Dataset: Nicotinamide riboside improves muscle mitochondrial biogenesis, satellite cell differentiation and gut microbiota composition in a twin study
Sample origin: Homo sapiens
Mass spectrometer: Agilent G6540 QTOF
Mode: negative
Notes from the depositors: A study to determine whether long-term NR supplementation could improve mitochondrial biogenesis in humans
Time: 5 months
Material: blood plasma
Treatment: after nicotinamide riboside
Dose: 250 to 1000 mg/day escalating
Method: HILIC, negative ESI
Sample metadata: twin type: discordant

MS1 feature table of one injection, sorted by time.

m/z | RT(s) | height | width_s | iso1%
296.997 | 211 | 1.1e3 | 37 | -
392.990 | 211 | 9.8e2 | 21 | -
570.997 | 211 | 9.0e2 | 26 | -
585.004 | 211 | 1.2e3 | 9 | -
588.996 | 211 | 1.1e3 | 24 | -
624.999 | 211 | 9.7e2 | 32 | -
601.000 | 211 | 9.0e2 | 6 | -
714.998 | 211 | 8.0e2 | 15 | -
342.991 | 212 | 1.2e3 | 11 | -
462.996 | 212 | 1.1e3 | 35 | -
332.995 | 212 | 9.7e2 | 5 | -
716.995 | 212 | 9.5e2 | 6 | -
592.996 | 212 | 8.9e2 | 13 | -
719.007 | 212 | 8.7e2 | 14 | -
307.000 | 212 | 8.1e2 | 5 | -
760.999 | 212 | 8.0e2 | 4 | -
432.993 | 213 | 1.2e3 | 16 | -
418.992 | 213 | 1.1e3 | 22 | -
731.003 | 213 | 8.5e2 | 18 | -
284.995 | 213 | 8.5e2 | 7 | -
540.995 | 213 | 1.2e3 | 72 | -
308.998 | 213 | 1.2e3 | 13 | -
344.987 | 213 | 1.1e3 | 9 | -
424.988 | 213 | 1.0e3 | 9 | -
436.995 | 213 | 9.8e2 | 15 | -
499.003 | 213 | 8.9e2 | 4 | -
603.007 | 213 | 8.9e2 | 7 | -
803.001 | 213 | 8.0e2 | 11 | -
447.001 | 214 | 1.1e3 | 7 | -
606.998 | 214 | 1.1e3 | 48 | -
404.998 | 214 | 1.0e3 | 12 | -
476.991 | 214 | 9.7e2 | 14 | -
506.994 | 214 | 9.7e2 | 12 | -
512.997 | 214 | 9.3e2 | 10 | -
590.990 | 214 | 8.7e2 | 7 | -
697.010 | 214 | 8.7e2 | 6 | -
535.004 | 214 | 8.4e2 | 5 | -
324.991 | 215 | 1.2e3 | 6 | -
434.992 | 215 | 1.1e3 | 17 | -
336.991 | 215 | 1.1e3 | 30 | -
685.004 | 215 | 9.9e2 | 23 | -
443.000 | 215 | 9.0e2 | 12 | -
192.991 | 215 | 7.9e2 | 11 | -
338.994 | 216 | 1.1e3 | 13 | -
379.001 | 216 | 1.0e3 | 5 | -
530.996 | 216 | 1.0e3 | 5 | -
769.006 | 216 | 8.5e2 | 15 | -
675.001 | 216 | 1.2e3 | 35 | -
538.995 | 216 | 1.2e3 | 18 | -
691.001 | 216 | 9.6e2 | 21 | -
542.995 | 216 | 8.5e2 | 18 | -
262.997 | 216 | 8.1e2 | 3 | -
479.001 | 217 | 1.2e3 | 6 | -
394.985 | 217 | 9.2e2 | 5 | -
861.009 | 218 | 8.9e2 | 32 | -
330.995 | 218 | 8.7e2 | 10 | -
372.997 | 218 | 8.7e2 | 9 | -
528.998 | 218 | 8.1e2 | 13 | -
316.993 | 218 | 8.0e2 | 9 | -
378.997 | 218 | 1.3e3 | 31 | -
350.996 | 218 | 1.2e3 | 8 | -
384.993 | 218 | 1.2e3 | 12 | -
306.995 | 218 | 1.1e3 | 12 | -
324.996 | 218 | 1.0e3 | 2 | -
694.995 | 218 | 9.3e2 | 10 | -
645.005 | 218 | 8.7e2 | 6 | -
659.002 | 218 | 8.1e2 | 7 | -
719.000 | 219 | 9.0e2 | 7 | -
292.988 | 219 | 8.4e2 | 31 | -
793.005 | 219 | 8.1e2 | 23 | -
654.998 | 219 | 1.1e3 | 18 | -
370.998 | 219 | 1.0e3 | 8 | -
494.996 | 219 | 1.0e3 | 9 | -
632.998 | 219 | 1.0e3 | 25 | -
752.999 | 219 | 9.7e2 | 4 | -
364.992 | 219 | 9.2e2 | 9 | -
576.994 | 219 | 8.7e2 | 4 | -
460.995 | 219 | 8.3e2 | 7 | -
683.006 | 219 | 8.3e2 | 6 | -
484.994 | 220 | 1.1e3 | 11 | -
402.995 | 220 | 1.1e3 | 38 | -
614.999 | 220 | 1.0e3 | 20 | -
328.989 | 220 | 1.0e3 | 13 | -
580.999 | 220 | 1.0e3 | 20 | -
527.000 | 220 | 9.3e2 | 30 | -
334.991 | 220 | 9.2e2 | 10 | -
288.997 | 220 | 8.9e2 | 5 | -
713.005 | 220 | 8.3e2 | 7 | -
283.002 | 220 | 8.1e2 | 11 | -
770.997 | 220 | 8.0e2 | 17 | -
755.008 | 220 | 7.9e2 | 10 | -
354.990 | 221 | 1.1e3 | 12 | -
563.007 | 221 | 1.1e3 | 6 | -
534.997 | 221 | 1.1e3 | 37 | -
366.994 | 221 | 1.1e3 | 17 | -
274.994 | 221 | 1.1e3 | 10 | -
701.001 | 221 | 9.6e2 | 13 | -
651.001 | 221 | 9.3e2 | 28 | -
556.999 | 221 | 8.8e2 | 25 | -
666.998 | 221 | 8.6e2 | 9 | -
